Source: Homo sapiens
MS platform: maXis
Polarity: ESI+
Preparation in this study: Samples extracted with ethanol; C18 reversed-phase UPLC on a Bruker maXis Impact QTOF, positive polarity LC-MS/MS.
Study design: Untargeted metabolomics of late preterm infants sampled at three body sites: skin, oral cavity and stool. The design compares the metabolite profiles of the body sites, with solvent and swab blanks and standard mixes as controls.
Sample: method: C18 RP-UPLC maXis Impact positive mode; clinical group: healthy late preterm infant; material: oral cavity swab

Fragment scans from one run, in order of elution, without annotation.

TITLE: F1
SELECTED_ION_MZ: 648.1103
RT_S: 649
m/z|int
115.0760|50
157.1229|48
175.1350|48
233.1206|32
261.1361|49
337.1071|999
338.1114|119
371.2440|32
409.2655|45
445.2726|31
447.2958|67
448.2964|36
467.8097|38
496.3404|32
505.3377|69
563.3754|48
621.4272|44
648.1113|832

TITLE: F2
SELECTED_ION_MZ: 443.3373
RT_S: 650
m/z|int
179.0678|43
259.0344|36
315.0968|77
333.1095|35
389.1725|87
441.3208|27
443.3366|999

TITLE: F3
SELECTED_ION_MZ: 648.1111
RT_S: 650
m/z|int
117.0918|55
186.1246|47
232.1145|48
313.1956|26
337.1059|519
338.1084|51
342.2191|25
380.2494|51
389.2532|84
438.2934|63
438.7900|29
445.2771|27
447.2967|62
467.8134|33
505.3377|50
563.3709|55
621.4160|45
648.1102|999

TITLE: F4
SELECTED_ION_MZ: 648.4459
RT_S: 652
m/z|int
115.0747|28
117.0914|52
175.1338|32
232.1142|27
313.1996|26
337.1058|359
338.1105|37
371.2433|31
389.2518|58
409.2690|47
438.2943|55
447.2940|82
467.3116|53
496.3341|30
505.3382|63
563.3782|40
621.4192|49
648.4456|999

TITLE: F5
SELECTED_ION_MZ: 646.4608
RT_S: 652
m/z|int
115.0754|180
117.0915|360
175.1329|207
233.1763|169
337.1045|999
371.2425|212
380.2484|299
389.2501|215
409.2693|252
438.2906|316
438.7986|204
447.2959|412
467.3123|372
496.3364|163
505.3380|404
525.8577|202
563.3785|442
621.4234|446

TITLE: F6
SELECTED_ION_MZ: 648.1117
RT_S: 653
m/z|int
117.0912|43
175.1334|37
313.2003|36
337.1074|222
338.1110|36
380.2481|47
389.2526|45
409.2703|42
438.2876|58
447.2943|57
467.3113|34
496.3330|50
496.8364|26
505.3362|51
525.3528|29
563.3806|47
621.4189|56
648.1113|999

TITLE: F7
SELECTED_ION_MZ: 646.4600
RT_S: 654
m/z|int
117.0912|468
157.1056|383
175.1341|478
186.1242|419
233.1773|417
337.1061|890
380.2472|491
389.2516|771
409.2685|417
438.2897|395
438.7944|437
447.2946|999
467.3114|553
467.8120|394
496.3328|414
505.3356|556
563.3796|787
621.4219|817

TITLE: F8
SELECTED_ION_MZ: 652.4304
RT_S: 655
m/z|int
174.0742|57
203.0928|55
232.1161|64
247.0464|54
249.0607|53
251.0603|54
307.1050|60
337.1058|999
338.1079|176
365.1468|84
505.3380|48
563.3768|74
621.4217|73
648.4453|93
648.7816|673
649.1149|686
649.4473|377
649.7828|105

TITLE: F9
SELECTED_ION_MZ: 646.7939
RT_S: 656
m/z|int
117.0917|679
157.1050|359
175.1338|370
186.1251|396
203.0938|351
313.1976|365
337.1066|928
380.2513|481
389.2544|697
409.2693|685
438.2887|578
447.2945|999
467.3102|567
496.3325|455
505.3349|631
525.3549|345
563.3829|732
621.4219|758

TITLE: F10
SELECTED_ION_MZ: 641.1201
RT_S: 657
m/z|int
117.0908|418
175.1338|414
313.2004|366
331.2114|253
371.2399|253
380.2483|632
389.2528|759
409.2707|790
409.7697|298
438.2900|533
438.7935|348
447.2942|999
467.3131|594
467.8156|279
496.3322|631
505.3342|705
563.3749|485
621.4188|458

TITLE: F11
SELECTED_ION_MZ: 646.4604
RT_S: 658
m/z|int
117.0918|503
175.1343|480
232.1152|284
313.1984|323
337.1066|729
380.2508|471
380.7483|300
389.2523|936
409.2698|639
438.2889|505
447.2951|901
467.3133|572
467.8157|277
496.3325|447
505.3380|702
525.3525|385
563.3779|640
621.4249|999

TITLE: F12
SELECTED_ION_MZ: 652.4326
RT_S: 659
m/z|int
174.0722|83
175.0720|67
203.0954|79
232.1148|70
247.0494|67
249.0626|80
307.1040|89
337.1066|999
338.1097|169
423.1928|68
481.2370|85
505.3375|83
621.4211|97
648.4418|130
648.7803|964
649.1146|964
649.4481|475
649.7763|160

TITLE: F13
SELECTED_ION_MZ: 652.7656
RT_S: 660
m/z|int
117.0916|63
174.0710|98
203.0946|61
232.1168|58
249.0650|94
261.1358|57
305.0952|54
307.1053|83
337.1062|999
338.1112|143
447.2937|72
481.2331|58
563.3781|74
621.4240|95
648.7785|103
649.1145|318
649.4476|285
649.7827|99

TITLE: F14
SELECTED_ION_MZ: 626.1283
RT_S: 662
m/z|int
478.9919|36
540.0107|26
541.0101|89
558.0193|20
559.0233|33
622.0298|117
622.9116|22
623.0354|999
624.0360|216

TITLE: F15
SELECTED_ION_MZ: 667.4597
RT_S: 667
m/z|int
117.0921|43
203.0952|29
351.2292|31
380.2523|42
389.2548|57
409.2691|68
409.7723|37
438.2906|72
447.2956|75
467.3145|34
467.8149|49
496.3296|45
505.3346|66
525.3572|50
554.3881|28
563.3788|81
621.4196|75
667.4597|999

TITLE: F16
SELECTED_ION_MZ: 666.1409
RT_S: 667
m/z|int
115.0759|549
117.0916|622
175.1338|402
186.1268|344
313.2025|432
331.2084|507
380.2432|435
389.2542|807
409.2696|837
438.2910|700
447.2969|999
467.3113|602
496.3348|414
505.3358|747
525.3555|432
563.3752|515
621.4236|724
663.4678|360

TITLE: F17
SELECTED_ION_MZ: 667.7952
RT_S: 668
m/z|int
117.0912|56
174.0734|28
175.1337|27
186.1261|30
351.2286|36
380.2495|46
389.2487|56
409.2668|60
409.7699|26
438.2885|54
438.7941|40
447.2967|80
467.3132|50
496.3315|31
505.3403|54
563.3770|57
621.4247|61
667.7935|999

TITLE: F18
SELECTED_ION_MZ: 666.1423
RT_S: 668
m/z|int
117.0922|866
175.1337|464
186.1256|372
313.2009|343
351.2276|431
380.2497|665
389.2547|564
409.2708|676
409.7717|411
438.2935|792
447.2938|897
448.2979|376
467.3067|594
467.8113|339
496.3334|675
505.3373|999
563.3770|590
621.4182|814

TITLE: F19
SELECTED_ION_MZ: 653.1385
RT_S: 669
m/z|int
87.0446|52
99.0818|29
108.0869|102
117.0917|128
137.1101|25
157.1234|42
166.1291|28
175.1341|64
224.1734|27
233.1762|34
337.1074|999
338.1093|183
339.1157|23
389.2529|34
447.3013|35
505.3411|51
563.3831|51
621.4265|34

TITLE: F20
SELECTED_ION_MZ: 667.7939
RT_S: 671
m/z|int
117.0908|40
157.1037|23
175.1341|28
186.1253|23
351.2277|28
380.2463|33
389.2521|46
409.2691|60
438.2903|36
447.2950|59
467.3120|42
467.8138|27
496.3333|32
505.3377|48
525.3512|25
563.3782|55
621.4218|52
667.7936|999

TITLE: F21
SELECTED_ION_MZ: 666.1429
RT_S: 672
m/z|int
117.0914|486
175.1343|313
186.1246|261
313.1999|256
351.2260|240
380.2488|310
389.2520|603
409.2678|502
438.2905|451
438.7882|244
447.2943|999
467.3103|382
496.3333|373
496.8315|221
505.3379|573
525.3546|260
563.3793|539
621.4163|508

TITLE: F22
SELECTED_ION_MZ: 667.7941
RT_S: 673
m/z|int
117.0911|33
175.1342|33
313.2023|29
351.2268|25
380.2482|35
389.2527|39
409.2685|57
438.2906|52
438.7914|22
447.2943|70
467.3126|37
467.8148|22
496.3335|37
505.3355|52
525.3519|23
563.3796|46
621.4227|59
667.7938|999

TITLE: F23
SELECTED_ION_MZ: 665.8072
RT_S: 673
m/z|int
117.0921|581
175.1346|648
371.2442|425
380.2489|863
389.2541|914
409.2701|789
409.7675|330
438.2897|690
438.7934|409
447.2962|999
467.3110|682
467.8163|470
496.3282|385
496.8327|387
505.3374|925
525.3580|354
563.3771|579
621.4177|726

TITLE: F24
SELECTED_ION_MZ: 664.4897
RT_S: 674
m/z|int
117.0913|524
175.1351|497
186.1246|440
331.2081|440
351.2249|459
380.2492|615
389.2533|779
409.2686|541
409.7710|468
438.2905|661
447.2947|999
467.3116|686
496.3317|479
496.8359|334
505.3375|863
525.3544|343
563.3760|672
621.4214|607

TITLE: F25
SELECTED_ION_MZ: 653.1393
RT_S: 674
m/z|int
87.0436|44
99.0817|73
108.0858|147
115.0755|71
117.0932|150
137.1084|121
157.1250|118
166.1277|82
175.1332|203
186.1258|46
233.1813|71
337.1060|999
338.1111|184
389.2514|94
447.2925|60
505.3353|142
563.3742|59
621.4157|57

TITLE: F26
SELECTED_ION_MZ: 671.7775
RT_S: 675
m/z|int
174.0748|58
203.0932|59
209.0337|56
232.1146|49
247.0433|35
249.0612|70
251.0629|35
307.1020|47
365.1535|46
481.2312|45
563.3779|47
621.4223|56
667.7952|129
668.1287|999
668.4623|999
668.7977|375
669.1295|117
669.4722|48

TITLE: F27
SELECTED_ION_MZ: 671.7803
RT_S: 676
m/z|int
99.0815|40
174.0721|63
203.0944|55
232.1151|53
247.0502|46
249.0614|92
261.1375|46
365.1485|41
423.1917|40
505.3372|52
563.3805|43
621.4250|80
667.7975|223
668.1263|999
668.4616|964
668.7960|437
669.1309|124
669.4686|47

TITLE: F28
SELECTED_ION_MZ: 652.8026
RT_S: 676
m/z|int
87.0449|84
99.0797|50
108.0859|278
115.0739|48
117.0909|65
157.1219|92
166.1322|47
175.1333|123
195.1542|53
233.1781|72
291.2185|41
337.1068|999
338.1095|183
389.2574|46
447.2984|59
505.3432|107
506.3255|43
563.3806|54

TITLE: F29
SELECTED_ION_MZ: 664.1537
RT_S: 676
m/z|int
117.0919|679
175.1337|488
186.1253|441
351.2247|336
380.2487|702
389.2521|717
409.2693|706
409.7699|456
438.2890|854
438.7909|428
447.2946|999
467.3132|944
496.3331|666
496.8339|325
505.3340|724
525.8573|361
563.3790|583
621.4225|570

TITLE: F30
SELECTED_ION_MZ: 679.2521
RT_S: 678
m/z|int
99.0839|27
115.9669|23
117.0911|31
337.1068|475
338.1111|111
365.1370|999
366.1402|206
367.1463|49
389.2533|26
447.2851|33
496.3380|22
676.7947|50
677.1229|43
677.4616|29

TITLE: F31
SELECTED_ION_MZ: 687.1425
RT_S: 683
m/z|int
115.0742|40
117.0907|39
379.2418|36
380.2469|67
389.2516|65
409.2679|37
438.2916|55
438.7921|38
447.2951|50
467.3079|43
467.8077|46
496.3330|66
505.3380|58
525.3535|46
554.3724|35
563.3814|41
679.4597|84
687.1401|999

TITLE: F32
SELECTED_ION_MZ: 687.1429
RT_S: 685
m/z|int
117.0918|64
233.1743|29
380.2523|46
389.2544|55
409.2681|65
438.2884|50
447.2950|55
467.3119|55
467.8176|33
496.3309|55
505.3351|47
525.3518|32
525.8574|27
554.3762|30
563.3784|57
621.4163|61
679.4631|61
687.1415|999

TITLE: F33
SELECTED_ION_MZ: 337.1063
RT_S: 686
m/z|int
117.9593|34
335.1810|137
337.1066|999

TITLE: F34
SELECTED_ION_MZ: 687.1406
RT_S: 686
m/z|int
117.0916|58
175.1332|35
186.1251|36
313.2027|29
351.2287|30
371.2436|35
389.2509|53
409.2650|46
438.2911|32
447.2931|87
467.3106|59
496.3337|50
505.3372|49
525.3530|38
563.3762|38
621.4230|44
679.4647|65
687.1402|999

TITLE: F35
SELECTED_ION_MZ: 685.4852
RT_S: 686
m/z|int
117.0913|803
175.1343|387
186.1248|389
380.2482|575
389.2550|740
409.2692|725
438.2948|999
438.7901|360
447.2948|809
467.3096|677
467.8135|347
496.3341|607
496.8381|362
505.3353|685
525.3514|436
563.3787|997
621.4198|693
679.4632|841

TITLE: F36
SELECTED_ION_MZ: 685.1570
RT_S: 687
m/z|int
117.0910|810
175.1335|517
351.2287|509
380.2480|476
389.2523|765
409.2699|957
409.7711|546
438.2908|880
438.7938|591
447.2957|999
467.3123|872
496.3311|945
496.8339|507
505.3372|838
525.3521|719
563.3800|874
621.4243|839
679.4667|976

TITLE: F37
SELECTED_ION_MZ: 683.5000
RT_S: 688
m/z|int
117.0912|758
175.1356|389
365.1384|467
366.1416|691
389.2523|480
409.2682|557
409.7697|434
438.2919|999
438.7946|441
447.2955|692
467.3122|514
496.3348|466
496.8358|409
505.3376|724
525.3521|481
563.3802|500
621.4169|540
679.4664|525

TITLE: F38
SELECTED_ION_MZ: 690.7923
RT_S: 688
m/z|int
117.0907|20
174.0720|44
621.4215|25
679.4576|22
686.8074|95
687.1416|999
687.4753|901
687.8112|517
688.1427|173
688.4724|78

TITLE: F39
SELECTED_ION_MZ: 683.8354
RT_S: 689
m/z|int
117.0913|432
175.1334|506
351.2298|337
365.1389|395
366.1401|381
380.2489|447
389.2503|553
409.2697|473
438.2918|999
438.7922|393
447.2946|700
467.3107|651
496.3307|390
505.3351|613
525.3517|390
563.3760|667
621.4177|508
679.4653|540

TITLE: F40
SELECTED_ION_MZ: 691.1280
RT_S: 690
m/z|int
99.0814|36
174.0731|44
175.1348|32
203.0940|33
249.0654|32
307.1020|39
423.1882|37
505.3342|48
539.2701|29
563.3764|31
655.3646|36
686.8025|39
687.1395|180
687.4754|999
687.8097|899
688.1432|341
688.4734|149
688.8098|56

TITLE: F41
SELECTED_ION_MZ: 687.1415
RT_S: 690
m/z|int
117.0916|44
175.1343|26
186.1234|23
380.2478|34
389.2521|48
409.2681|49
438.2903|41
438.7924|24
447.2928|65
467.3136|50
496.3314|44
496.8326|26
505.3389|67
563.3812|58
621.4230|46
679.4618|71
680.4698|23
687.1406|999

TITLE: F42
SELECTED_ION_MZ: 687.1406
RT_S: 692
m/z|int
117.0912|29
380.2489|42
389.2507|57
409.2696|48
438.2898|49
438.7922|30
447.2940|62
467.3134|50
496.3331|53
496.8336|26
505.3371|47
525.3527|37
563.3790|42
621.4222|46
622.4238|24
679.4586|44
680.4674|27
687.1408|999

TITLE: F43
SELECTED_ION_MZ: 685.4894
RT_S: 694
m/z|int
117.0916|632
175.1339|472
186.1266|345
380.2505|583
389.2516|786
409.2698|930
409.7740|440
438.2898|879
438.7915|449
447.2929|999
467.3094|886
496.3335|843
505.3353|879
525.3521|457
563.3802|841
621.4220|759
622.4253|348
679.4634|734

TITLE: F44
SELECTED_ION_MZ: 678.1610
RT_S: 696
m/z|int
117.0919|65
175.1341|72
337.1073|386
338.1094|72
365.1373|999
366.1407|160
371.2439|50
380.2496|84
389.2497|125
409.2697|132
438.2884|110
447.2932|116
467.3141|123
496.3311|125
505.3367|127
525.3552|68
563.3863|51
621.4272|56

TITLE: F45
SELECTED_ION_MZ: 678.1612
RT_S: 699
m/z|int
117.0894|60
175.1324|44
337.1058|487
338.1095|127
351.2222|56
365.1382|999
366.1404|168
380.2484|81
389.2592|43
409.2748|53
438.2896|81
447.2963|100
448.2965|46
467.3103|53
496.3318|93
505.3321|45
525.3516|62
554.3734|47

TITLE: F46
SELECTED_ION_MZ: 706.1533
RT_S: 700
m/z|int
99.0788|34
115.0766|37
117.0925|30
175.1339|27
365.1379|999
366.1433|144
389.2483|36
409.2713|40
438.2928|37
447.2901|30
448.2965|34
467.3126|68
496.3326|35
505.3358|58
554.3822|32
583.3966|40
679.4683|43
706.1546|698

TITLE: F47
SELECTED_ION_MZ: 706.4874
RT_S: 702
m/z|int
87.0429|38
365.1398|981
366.1410|256
367.1443|54
380.2468|55
380.7458|38
389.2552|50
409.2708|71
438.2896|57
447.2986|64
467.3063|36
468.3058|39
496.3302|44
505.3411|65
525.3491|49
563.3745|63
679.4651|56
706.4875|999

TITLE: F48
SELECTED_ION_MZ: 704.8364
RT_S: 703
m/z|int
117.0908|58
157.1225|53
186.1248|68
365.1372|999
366.1405|175
380.2446|68
389.2504|87
409.2683|116
438.2857|69
438.7877|66
447.2959|103
467.3102|79
496.3336|84
505.3359|70
525.3531|54
563.3684|53
621.4227|71
679.4616|58

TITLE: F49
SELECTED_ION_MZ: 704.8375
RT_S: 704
m/z|int
117.0924|77
175.1351|86
365.1376|999
366.1438|149
380.2497|82
389.2549|178
409.2709|148
409.7677|122
429.2877|89
438.2888|157
438.7956|128
447.2941|182
467.3101|184
496.3365|124
505.3356|136
525.3552|79
621.4245|139
679.4592|126

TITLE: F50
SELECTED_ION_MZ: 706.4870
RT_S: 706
m/z|int
117.0919|36
365.1371|280
366.1405|73
380.2494|31
389.2527|48
409.2709|48
438.2894|52
447.2953|54
467.3110|48
496.3337|41
505.3377|50
525.3539|43
525.8575|32
563.3763|41
621.4200|43
679.4625|47
680.4622|32
706.4890|999

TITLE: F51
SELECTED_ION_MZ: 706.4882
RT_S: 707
m/z|int
117.0908|34
175.1330|32
186.1251|32
365.1373|241
366.1406|44
380.2475|40
409.2679|62
438.2916|44
447.2945|52
467.3098|61
467.8118|35
496.3320|46
496.8385|31
505.3370|53
563.3743|30
621.4201|43
679.4615|30
706.4882|999

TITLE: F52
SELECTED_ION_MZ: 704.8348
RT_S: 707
m/z|int
117.0918|181
365.1374|999
366.1383|162
380.2480|131
389.2527|190
409.2677|202
438.2910|197
438.7936|144
447.2926|275
467.3121|262
467.8128|169
496.3299|175
505.3316|142
525.3548|159
554.3756|120
563.3802|183
621.4214|201
679.4580|178

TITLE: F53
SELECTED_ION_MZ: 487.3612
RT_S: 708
m/z|int
485.3560|102
487.3627|999

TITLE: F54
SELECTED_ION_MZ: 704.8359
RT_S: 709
m/z|int
117.0911|205
365.1375|999
371.2416|181
380.2472|201
389.2534|301
409.2680|271
438.2882|406
438.7926|205
447.2948|350
467.3087|332
496.3317|242
505.3375|267
525.3517|252
525.8555|218
563.3803|261
583.3940|175
621.4191|320
679.4650|225

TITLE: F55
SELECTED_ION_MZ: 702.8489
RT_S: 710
m/z|int
117.0912|615
365.1369|845
371.2434|365
380.2474|520
389.2509|533
409.2671|724
409.7691|452
438.2889|999
438.7924|566
447.2941|713
467.3083|806
496.3319|728
505.3383|808
525.3549|482
554.3750|406
563.3741|497
621.4196|513
679.4615|732

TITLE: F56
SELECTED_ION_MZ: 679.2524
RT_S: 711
m/z|int
337.1048|506
338.1097|122
365.0915|31
365.1366|999
366.1413|178
367.1435|30

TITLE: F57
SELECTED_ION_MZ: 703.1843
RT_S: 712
m/z|int
117.0910|413
175.1328|376
186.1254|375
365.1354|999
380.2483|708
389.2525|771
409.2705|722
409.7710|325
438.2911|881
438.7924|441
447.2942|870
467.3117|739
496.3345|788
505.3328|563
525.3497|344
563.3795|552
621.4188|575
679.4608|570

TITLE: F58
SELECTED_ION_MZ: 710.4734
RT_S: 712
m/z|int
365.1369|329
366.1406|100
679.4617|23
706.4872|150
706.8208|999
707.1569|598
707.4899|313
707.8226|120
708.1666|24

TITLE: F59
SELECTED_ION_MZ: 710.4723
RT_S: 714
m/z|int
365.1380|278
366.1414|59
679.4648|21
706.1506|24
706.4850|142
706.8223|999
707.1568|627
707.4895|319
707.8229|108
708.1582|43

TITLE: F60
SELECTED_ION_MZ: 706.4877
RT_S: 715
m/z|int
351.2263|23
365.1371|121
380.2499|28
389.2539|41
409.2686|59
438.2894|44
438.7897|24
447.2937|44
467.3099|51
467.8118|27
496.3333|40
496.8334|26
505.3344|39
525.3550|28
563.3800|41
621.4166|38
679.4631|45
706.4875|999

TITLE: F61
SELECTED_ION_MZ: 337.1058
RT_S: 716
m/z|int
335.1848|109
337.1049|999

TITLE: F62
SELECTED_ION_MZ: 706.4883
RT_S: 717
m/z|int
117.0917|40
365.1375|124
366.1424|23
380.2464|35
389.2501|34
409.2678|42
438.2896|47
438.7880|23
447.2941|46
467.3110|44
496.3306|34
496.8361|33
505.3318|26
554.3743|25
563.3761|29
621.4260|29
679.4599|49
706.4871|999

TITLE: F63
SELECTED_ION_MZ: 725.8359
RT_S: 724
m/z|int
117.0901|42
175.1331|43
186.1284|35
389.2457|45
409.2694|66
409.7722|29
438.2860|66
438.7886|42
447.2946|60
467.3092|44
467.8038|30
495.3328|29
496.3268|56
505.3361|41
525.3563|51
563.3694|43
679.4598|47
725.8329|999

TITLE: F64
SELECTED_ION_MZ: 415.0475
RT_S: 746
m/z|int
105.0333|335
149.0602|999
150.0650|78
150.9840|123
168.9944|51
194.9764|23
195.0099|55
212.9842|112
220.9889|40
230.9956|31
239.0008|184
240.0048|35
257.0104|36
265.0121|47
283.0265|240
284.0297|30

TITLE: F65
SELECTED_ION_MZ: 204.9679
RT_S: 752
m/z|int
77.0394|115
90.9479|45
95.0493|227
105.0340|999
126.9839|77
148.9861|50
150.9854|675
151.9863|101
168.9955|368
179.0024|92
197.0140|118
